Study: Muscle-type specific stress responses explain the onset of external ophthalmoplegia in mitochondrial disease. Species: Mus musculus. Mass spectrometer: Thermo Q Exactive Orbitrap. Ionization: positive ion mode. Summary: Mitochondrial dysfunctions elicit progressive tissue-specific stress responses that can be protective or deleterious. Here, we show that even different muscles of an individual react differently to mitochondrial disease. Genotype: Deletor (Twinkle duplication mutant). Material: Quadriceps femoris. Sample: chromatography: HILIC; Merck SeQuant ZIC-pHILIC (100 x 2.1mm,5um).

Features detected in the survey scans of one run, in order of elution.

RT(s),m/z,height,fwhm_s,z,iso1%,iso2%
655,175.152,5.7e5,13,-,-,-
655,615.155,4.5e5,9,1,25,-
655,212.043,3.9e5,8,-,-,-
655,130.061,3.3e5,8,-,-,-
655,667.159,3.3e5,8,1,31,-
655,324.129,2.4e5,13,-,-,-
655,195.088,2.2e5,13,-,-,-
655,276.108,2.2e5,11,-,-,-
655,343.124,1.9e5,11,-,-,-
655,227.066,1.5e5,8,-,-,-
657,123.055,2.0e6,47,-,-,-
657,270.101,1.9e6,11,-,-,-
657,332.157,1.6e6,9,1,14,-
657,70.065,7.8e5,7,-,-,-
657,97.028,7.2e5,11,-,-,-
657,72.081,5.7e5,31,-,-,-
657,100.076,5.4e5,50,-,-,-
657,204.087,4.1e5,14,-,-,-
657,324.059,3.3e5,11,-,-,-
657,84.044,2.8e5,8,-,-,-
657,101.035,2.7e5,6,-,-,-
657,282.118,2.5e5,14,-,-,-
657,166.086,2.3e5,43,-,-,-
657,240.143,2.0e5,36,-,-,-
657,164.067,1.7e5,31,-,-,-
657,119.058,1.5e5,8,-,-,-
657,274.092,1.5e5,11,-,-,-
658,325.113,3.0e6,19,1,13,2
658,145.050,4.8e5,20,-,-,-
658,353.015,1.6e5,8,-,-,-
659,399.145,1.8e6,13,1,16,-
659,284.197,2.0e5,18,-,-,-
659,180.087,1.5e5,21,-,-,-
659,322.125,1.5e5,7,-,-,-
660,82.053,1.3e6,26,1,5,-
660,342.140,1.3e6,16,1,17,-
660,388.181,1.2e6,13,1,17,-
660,163.060,6.1e5,20,-,-,-
660,365.105,5.0e5,22,1,17,-
660,85.028,4.5e5,12,-,-,-
660,123.040,4.1e5,26,1,15,-
660,187.071,3.9e5,9,-,-,-
660,157.074,3.8e5,9,-,-,-
660,212.106,2.6e5,7,-,-,-
660,360.173,2.4e5,13,-,-,-
660,127.039,2.4e5,15,-,-,-
660,58.065,2.3e5,16,-,-,-
660,164.074,2.2e5,9,-,-,-
660,193.134,2.1e5,11,-,-,-
660,446.187,2.0e5,8,-,-,-
660,95.060,1.9e5,12,-,-,-
660,383.077,1.8e5,22,-,-,-
660,102.128,1.8e5,12,-,-,-
660,114.091,1.8e5,28,-,-,-
660,115.123,1.8e5,28,-,-,-
660,277.140,1.7e5,9,-,-,-
661,59.061,1.6e6,18,-,-,-
661,262.104,1.3e6,9,1,13,-
661,190.108,8.3e5,38,-,-,-
661,148.097,7.2e5,9,-,-,-
661,177.087,5.6e5,7,-,-,-
661,191.066,4.8e5,7,-,-,-
661,162.076,4.7e5,9,-,-,-
661,245.077,2.1e5,6,-,-,-
661,255.065,1.9e5,9,-,-,-
661,257.153,1.9e5,16,-,-,-
661,158.081,1.9e5,11,-,-,-
661,244.093,1.8e5,8,-,-,-
661,260.053,1.6e5,12,-,-,-
663,61.040,1.4e6,5,-,-,-
663,232.129,3.4e5,7,-,-,-
663,86.060,2.5e5,5,-,-,-
663,256.166,1.5e5,22,-,-,-
664,235.093,1.4e6,8,1,10,-
664,313.151,1.1e6,9,-,-,-
664,303.178,1.8e5,11,-,-,-
665,83.060,2.4e6,8,-,-,-
665,691.171,1.5e6,7,1,26,-
665,230.043,6.8e5,27,-,-,-
665,427.032,3.0e5,19,-,-,-
665,474.069,2.1e5,20,-,-,-
665,275.172,2.1e5,9,-,-,-
665,245.042,1.6e5,7,-,-,-
666,387.010,1.4e6,19,1,14,-
666,347.230,1.1e6,9,-,-,-
666,452.118,3.4e5,17,-,-,-
666,217.082,2.7e5,13,-,-,-
666,578.090,2.0e5,21,-,-,-
666,150.092,1.8e5,14,-,-,-
667,349.026,1.0e6,15,-,-,-
667,97.027,5.7e5,15,-,-,-
667,349.090,5.1e5,8,-,-,-
667,137.038,4.7e5,9,-,-,-
668,137.040,6.8e5,10,-,-,-
668,352.062,6.4e5,14,-,-,-
668,776.084,4.1e5,14,-,-,-
668,560.143,3.3e5,16,-,-,-
668,137.088,3.0e5,13,-,-,-
668,735.057,2.6e5,13,-,-,-
669,349.032,2.2e6,15,-,-,-
669,233.067,2.0e6,15,-,-,-
669,138.043,2.0e6,7,1,9,-
669,77.454,1.9e6,7,-,-,-
669,119.035,5.7e5,14,-,-,-
669,87.262,4.9e5,16,-,-,-
669,462.114,1.5e5,9,-,-,-
671,115.039,8.3e5,6,-,-,-
671,366.081,6.0e5,13,-,-,-
671,138.030,3.3e5,13,-,-,-
671,136.062,2.5e5,23,-,-,-
671,302.081,1.8e5,23,-,-,-
671,160.062,1.6e5,10,-,-,-
671,430.042,1.5e5,16,-,-,-
672,77.566,4.3e5,10,-,-,-
672,64.340,1.9e5,8,-,-,-
673,137.051,1.2e6,10,-,-,-
673,137.003,3.2e5,14,-,-,-
673,204.098,1.5e5,9,-,-,-
674,138.043,1.9e6,7,-,-,-
674,90.055,1.8e6,16,-,-,-
674,82.053,1.2e6,16,-,-,-
674,61.040,1.0e6,22,-,-,-
674,241.049,6.3e5,9,-,-,-
674,77.453,6.0e5,13,-,-,-
674,233.113,4.6e5,10,-,-,-
674,349.225,4.0e5,14,-,-,-
674,349.014,3.3e5,13,-,-,-
674,412.050,3.1e5,16,-,-,-
674,133.050,2.8e5,9,-,-,-
674,234.070,2.7e5,16,-,-,-
674,331.044,2.5e5,14,-,-,-
674,180.087,2.4e5,13,-,-,-
674,106.086,2.3e5,6,-,-,-
674,178.072,2.3e5,15,-,-,-
674,338.077,2.2e5,9,-,-,-
674,67.029,1.8e5,17,-,-,-
675,490.074,1.9e6,9,1,17,-
675,320.092,6.0e5,21,-,-,-
675,262.140,2.3e5,18,-,-,-
675,384.151,2.0e5,12,-,-,-
675,367.066,1.6e5,21,-,-,-
676,394.112,8.3e5,21,-,-,-
676,221.077,2.5e5,14,-,-,-
676,234.145,2.3e5,8,-,-,-
676,144.066,1.9e5,5,-,-,-
678,371.037,7.0e5,19,-,-,-
678,504.124,3.5e5,19,-,-,-
678,243.109,2.1e5,9,-,-,-
679,142.027,1.9e6,12,-,-,-
679,262.151,5.0e5,11,-,-,-
679,672.106,2.3e5,7,-,-,-
679,157.074,2.1e5,11,-,-,-
679,325.161,1.9e5,10,-,-,-
679,143.118,1.7e5,20,-,-,-
680,304.162,4.6e5,8,-,-,-
680,261.120,2.6e5,12,-,-,-
680,112.050,2.2e5,7,-,-,-
680,58.065,2.0e5,12,-,-,-
680,276.084,1.5e5,8,-,-,-
680,284.197,1.5e5,7,-,-,-
681,147.077,1.0e6,13,-,-,-
681,175.083,4.0e5,9,-,-,-
681,214.099,2.1e5,11,-,-,-
681,247.048,2.0e5,15,-,-,-
681,212.085,1.9e5,11,-,-,-
681,290.146,1.7e5,9,-,-,-
681,212.087,1.5e5,11,-,-,-
682,447.032,2.9e6,8,1,13,4
682,114.066,2.8e6,32,-,-,-
682,83.060,2.4e6,24,-,-,-
682,213.016,2.2e6,9,1,6,-
682,248.053,1.9e6,16,1,4,-
682,219.098,8.2e5,7,1,12,-
682,192.033,7.7e5,27,1,7,-
682,205.082,3.3e5,11,-,-,-
682,348.071,3.0e5,16,-,-,-
682,112.050,2.2e5,5,-,-,-
682,254.043,2.0e5,9,-,-,-
682,422.036,1.8e5,7,-,-,-
682,194.048,1.6e5,8,-,-,-
683,335.074,7.6e5,8,1,11,-
683,276.156,4.4e5,13,1,11,-
683,389.132,4.0e5,13,1,19,-
683,58.021,3.3e5,7,-,-,-
686,505.177,5.8e5,17,-,-,-
686,545.009,2.5e5,9,-,-,-
686,488.169,1.5e5,15,-,-,-
687,219.134,4.8e5,9,1,12,-
687,263.053,2.8e5,9,-,-,-
687,278.064,2.0e5,11,-,-,-
688,603.154,1.9e6,14,1,19,-
688,392.915,8.5e5,24,-,-,-
688,58.022,3.9e5,7,-,-,-
688,414.884,2.8e5,32,1,15,-
688,243.027,2.7e5,21,-,-,-
688,511.108,2.1e5,9,-,-,-
688,300.984,1.7e5,40,1,18,-
689,409.942,1.2e6,21,-,-,-
689,311.965,1.2e6,23,-,-,-
689,507.919,1.0e6,20,-,-,-
689,213.988,8.9e5,24,-,-,-
689,325.113,8.4e5,18,1,14,-
689,294.938,6.6e5,21,-,-,-
689,487.166,5.2e5,18,-,-,-
689,701.130,2.5e5,12,1,22,-
689,504.193,1.7e5,17,-,-,-
689,288.129,1.6e5,11,-,-,-
691,116.011,2.1e6,8,-,-,-
691,196.961,1.8e6,21,-,-,-
691,98.984,9.8e5,9,-,-,-
691,256.928,3.9e5,32,-,-,-
691,605.896,3.5e5,20,-,-,-
691,342.140,2.8e5,18,1,17,-
691,140.011,2.6e5,14,-,-,-
691,163.060,1.8e5,19,-,-,-
691,145.050,1.7e5,15,-,-,-
691,357.934,1.6e5,33,-,-,-
691,232.141,1.6e5,11,-,-,-
691,703.872,1.6e5,20,-,-,-
692,447.068,8.5e5,9,1,14,-
692,490.892,4.3e5,20,-,-,-
692,588.869,1.7e5,20,-,-,-
693,82.053,7.3e5,7,-,-,-
693,439.123,4.9e5,9,1,15,-
694,90.055,1.1e6,21,-,-,-
697,191.066,6.1e5,11,1,9,-
700,261.037,4.1e5,11,1,9,-
700,171.005,3.8e5,11,-,-,-
700,273.037,2.2e5,11,-,-,-
701,83.060,2.2e6,11,-,-,-
701,336.894,3.3e5,31,-,-,-
701,190.119,2.5e5,10,1,12,-
701,219.005,2.4e5,8,-,-,-
702,281.600,9.9e5,7,2,20,-
702,427.095,2.9e5,11,1,14,-
702,400.145,2.9e5,10,1,18,-
702,198.097,2.5e5,10,-,-,-
702,218.125,2.5e5,10,-,-,-
702,273.119,1.5e5,11,-,-,-
704,416.861,2.5e5,31,-,-,-
705,123.055,1.6e6,30,-,-,-
706,291.130,1.2e6,10,1,10,-
706,273.048,2.9e5,11,-,-,-
706,359.085,2.4e5,11,1,12,-
707,584.089,2.5e5,11,1,17,-
710,362.120,2.7e5,11,1,16,-
712,431.177,2.3e5,10,1,14,-
712,684.256,1.8e5,19,1,27,-
713,538.084,1.7e5,8,-,-,-
716,462.042,5.4e5,9,1,14,-
717,152.057,2.1e6,10,1,5,-
717,59.061,1.8e6,6,-,-,-
717,104.071,1.6e6,26,-,-,-
717,82.053,7.7e5,34,1,5,-
717,142.086,2.1e5,11,-,-,-
717,98.984,2.1e5,11,-,-,-
718,130.086,2.1e5,12,-,-,-
718,249.108,2.1e5,8,-,-,-
720,277.103,2.6e5,8,-,-,-
720,248.088,1.9e5,8,-,-,-
721,484.277,1.7e5,12,1,25,-
723,243.027,1.5e5,9,-,-,-
724,261.037,6.1e5,12,1,6,-
724,278.064,4.7e5,11,1,5,-
725,123.055,1.6e6,11,-,-,-
725,139.123,4.1e5,52,-,-,-
726,148.061,1.6e6,6,1,7,-
726,269.117,2.6e5,11,-,-,-
729,428.037,6.1e5,18,1,13,-
729,130.050,6.1e5,14,1,11,-
729,263.088,4.5e5,9,1,9,-
729,262.140,3.3e5,11,-,-,-
729,287.087,2.3e5,8,1,16,-
729,408.161,2.0e5,8,1,23,-
729,327.080,1.6e5,9,-,-,-
730,104.071,2.5e6,9,1,5,-
730,307.083,1.9e6,9,2,25,-
730,123.055,1.8e6,13,-,-,-
730,137.046,1.8e6,7,-,-,-
730,136.022,4.6e5,103,-,-,-
730,81.045,4.3e5,57,-,-,-
730,253.153,3.4e5,7,2,24,-
730,243.650,2.4e5,13,2,18,-
730,58.065,2.1e5,65,-,-,-
730,144.982,2.0e5,221,-,-,-
730,76.076,2.0e5,13,-,-,-
730,328.995,1.9e5,9,-,-,-
730,343.054,1.8e5,8,-,-,-
730,212.087,1.8e5,28,-,-,-
730,84.044,1.8e5,11,-,-,-
730,113.107,1.6e5,135,-,-,-
730,308.082,1.5e5,8,-,-,-
731,83.060,2.8e6,17,-,-,-
731,613.159,2.1e6,11,1,24,9
731,61.040,1.2e6,53,-,-,-
732,59.061,1.8e6,17,-,-,-
735,137.046,1.2e6,23,-,-,-
735,249.072,4.0e5,8,-,-,-
735,157.074,1.5e5,49,-,-,-
737,132.138,1.0e6,17,1,8,-
737,147.077,4.6e5,55,-,-,-
737,89.071,2.7e5,26,-,-,-
737,336.140,2.7e5,11,1,17,-
737,291.082,2.6e5,11,1,13,-
738,205.155,4.1e5,15,1,11,-
740,114.066,2.7e6,6,-,-,-
742,238.038,3.7e5,9,1,10,-
743,277.103,1.3e6,9,1,10,-
743,266.154,5.3e5,14,2,19,-
743,176.162,4.2e5,14,-,-,-
743,259.093,4.1e5,9,1,13,-
745,299.172,4.7e5,13,1,14,-
746,104.071,2.0e6,31,-,-,-
746,90.055,1.0e6,5,-,-,-
748,109.076,2.7e5,6,-,-,-
749,263.088,4.1e5,12,1,11,-
751,308.020,3.9e5,9,-,-,-
751,230.635,1.7e5,8,-,-,-
751,245.077,1.6e5,8,-,-,-
752,255.145,1.7e6,12,1,12,-
752,249.072,7.5e5,8,1,9,-
752,212.106,1.7e5,39,-,-,-
755,188.116,1.0e6,11,2,17,-
755,221.150,2.3e5,11,-,-,-
755,212.085,1.9e5,59,-,-,-
756,375.224,2.4e5,11,1,17,-
758,204.033,3.9e5,10,-,-,-
758,240.054,1.5e5,12,-,-,-
759,355.057,5.2e5,12,1,7,-
761,114.066,3.0e6,35,-,-,-
761,83.060,2.1e6,14,-,-,-
761,90.055,9.0e5,27,-,-,-
761,127.106,5.0e5,20,1,5,-
761,109.076,4.3e5,19,-,-,-
762,211.119,2.5e5,21,1,10,-
764,90.091,7.9e5,21,1,5,-
769,175.144,6.6e5,13,-,-,-
769,139.123,3.5e5,32,-,-,-
771,232.166,2.2e5,13,1,12,-
773,248.161,1.7e5,16,-,-,-
774,87.092,6.0e5,7,-,-,-
777,260.197,1.6e5,14,1,14,-
779,210.061,4.8e5,19,1,8,-
779,151.080,2.9e5,12,-,-,-
779,215.016,2.8e5,37,-,-,-
781,464.082,4.3e5,11,1,17,-
783,104.071,2.4e6,20,-,-,-
783,83.060,2.3e6,14,-,-,-
783,59.061,1.7e6,56,-,-,-
783,90.055,1.1e6,37,-,-,-
783,87.092,6.7e5,11,1,4,-
783,81.045,3.4e5,39,-,-,-
784,123.055,1.8e6,61,-,-,-
784,137.046,8.8e5,77,-,-,-
786,424.102,1.1e6,10,1,17,4
786,148.097,9.0e5,17,1,7,-
790,306.076,2.6e5,12,1,12,-
790,465.183,1.5e5,12,1,21,-
792,420.125,2.5e5,12,1,20,-
798,104.071,1.5e6,14,-,-,-
800,104.107,1.5e6,5,-,-,-
804,132.077,1.9e6,62,-,-,-
804,104.071,1.9e6,13,-,-,-
811,83.060,2.2e6,23,-,-,-
811,59.061,1.8e6,13,-,-,-
811,214.647,2.7e5,12,-,-,-
812,75.100,5.5e5,52,-,-,-
812,131.082,5.3e5,19,-,-,-
812,81.045,3.3e5,90,-,-,-
812,104.135,2.6e5,7,-,-,-
815,88.076,5.4e5,64,-,-,-
815,59.073,2.0e5,7,-,-,-
817,83.060,2.0e6,5,-,-,-
817,61.040,1.1e6,70,-,-,-
817,60.081,1.1e6,9,1,5,-
817,104.110,8.5e5,11,-,-,-
817,105.104,5.1e5,15,-,-,-
817,82.053,5.1e5,47,-,-,-
818,58.065,1.1e6,12,-,-,-
818,414.884,1.9e5,57,-,-,-
819,157.097,5.8e5,19,1,14,-
820,61.040,1.1e6,9,-,-,-
820,60.081,1.0e6,13,1,6,-
820,300.984,2.1e5,26,-,-,-
820,140.118,1.9e5,20,-,-,-
821,233.150,4.5e5,12,1,15,-
821,104.079,3.4e5,16,-,-,-
821,189.169,2.0e5,11,-,-,-
821,144.138,1.7e5,14,-,-,-
822,104.104,1.1e6,8,-,-,-
822,58.065,9.7e5,9,-,-,-
822,104.136,3.0e5,13,-,-,-
822,189.153,2.3e5,11,-,-,-
825,190.157,2.0e5,13,-,-,-
825,59.073,1.6e5,7,-,-,-
826,133.097,8.4e5,4,-,-,-
826,130.086,4.3e5,18,-,-,-
826,176.962,2.8e5,50,-,-,-
827,347.229,2.6e6,20,1,17,-
827,191.139,1.2e6,13,1,11,-
